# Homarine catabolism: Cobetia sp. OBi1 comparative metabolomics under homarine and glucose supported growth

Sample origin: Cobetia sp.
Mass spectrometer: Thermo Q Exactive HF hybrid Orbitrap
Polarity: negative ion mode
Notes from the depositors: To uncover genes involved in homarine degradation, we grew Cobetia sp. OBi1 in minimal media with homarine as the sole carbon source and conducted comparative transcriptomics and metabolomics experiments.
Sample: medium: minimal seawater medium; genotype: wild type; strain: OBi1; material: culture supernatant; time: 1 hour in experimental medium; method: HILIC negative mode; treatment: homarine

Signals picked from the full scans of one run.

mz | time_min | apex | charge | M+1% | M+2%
189.078 | 20.24 | 4.8e5 | - | - | -
97.040 | 20.24 | 4.7e5 | - | - | -
138.067 | 20.24 | 4.5e5 | - | - | -
111.055 | 20.24 | 4.3e5 | - | - | -
202.073 | 20.24 | 4.3e5 | - | - | -
187.062 | 20.24 | 4.3e5 | - | - | -
160.051 | 20.24 | 4.1e5 | - | - | -
74.993 | 20.26 | 2.6e6 | - | - | -
81.045 | 20.26 | 6.3e5 | - | - | -
61.987 | 20.29 | 2.5e6 | - | - | -
80.964 | 20.29 | 9.6e5 | - | - | -
61.987 | 20.41 | 2.7e6 | - | - | -
90.970 | 20.41 | 1.5e6 | - | - | -
91.029 | 20.41 | 1.4e6 | - | - | -
66.009 | 20.41 | 7.1e5 | - | - | -
82.040 | 20.41 | 5.2e5 | - | - | -
65.997 | 20.58 | 4.2e5 | - | - | -
132.984 | 20.61 | 6.0e5 | - | - | -
255.233 | 20.63 | 1.3e6 | 1 | 16 | -
283.265 | 20.63 | 8.9e5 | 1 | 24 | -
311.169 | 20.63 | 8.7e5 | - | - | -
325.185 | 20.63 | 5.9e5 | - | - | -
61.987 | 20.68 | 2.5e6 | - | - | -
61.997 | 20.68 | 7.1e5 | - | - | -
122.035 | 20.69 | 8.1e5 | 1 | 5 | -
80.964 | 20.88 | 9.6e5 | - | - | -
61.997 | 21.00 | 5.6e5 | - | - | -
61.987 | 21.02 | 2.4e6 | - | - | -
61.987 | 21.11 | 2.1e6 | - | - | -
122.035 | 21.20 | 6.0e5 | - | - | -
91.029 | 21.23 | 1.6e6 | - | - | -
80.964 | 21.23 | 7.9e5 | - | - | -
82.029 | 21.23 | 7.5e5 | - | - | -
68.013 | 21.25 | 1.2e6 | - | - | -
118.040 | 21.25 | 5.9e5 | - | - | -
124.051 | 21.25 | 4.9e5 | - | - | -
90.009 | 21.25 | 4.4e5 | - | - | -
61.987 | 21.39 | 2.1e6 | - | - | -
66.009 | 21.42 | 6.3e5 | - | - | -
61.987 | 21.57 | 2.2e6 | - | - | -
75.008 | 21.62 | 4.4e5 | - | - | -
107.035 | 21.63 | 2.9e6 | - | - | -
91.029 | 21.63 | 1.2e6 | - | - | -
136.051 | 21.63 | 9.9e5 | 1 | 7 | -
122.035 | 21.63 | 9.6e5 | - | - | -
105.045 | 21.63 | 6.3e5 | - | - | -
61.987 | 21.72 | 2.3e6 | - | - | -
109.040 | 21.74 | 2.8e6 | - | - | -
92.024 | 21.74 | 8.5e5 | - | - | -
86.024 | 21.74 | 4.9e5 | - | - | -
122.035 | 21.80 | 8.5e5 | - | - | -
66.009 | 21.80 | 8.0e5 | - | - | -
82.029 | 21.80 | 6.7e5 | - | - | -
65.997 | 21.80 | 4.6e5 | - | - | -
91.029 | 21.85 | 1.0e6 | - | - | -
61.987 | 21.93 | 2.0e6 | - | - | -
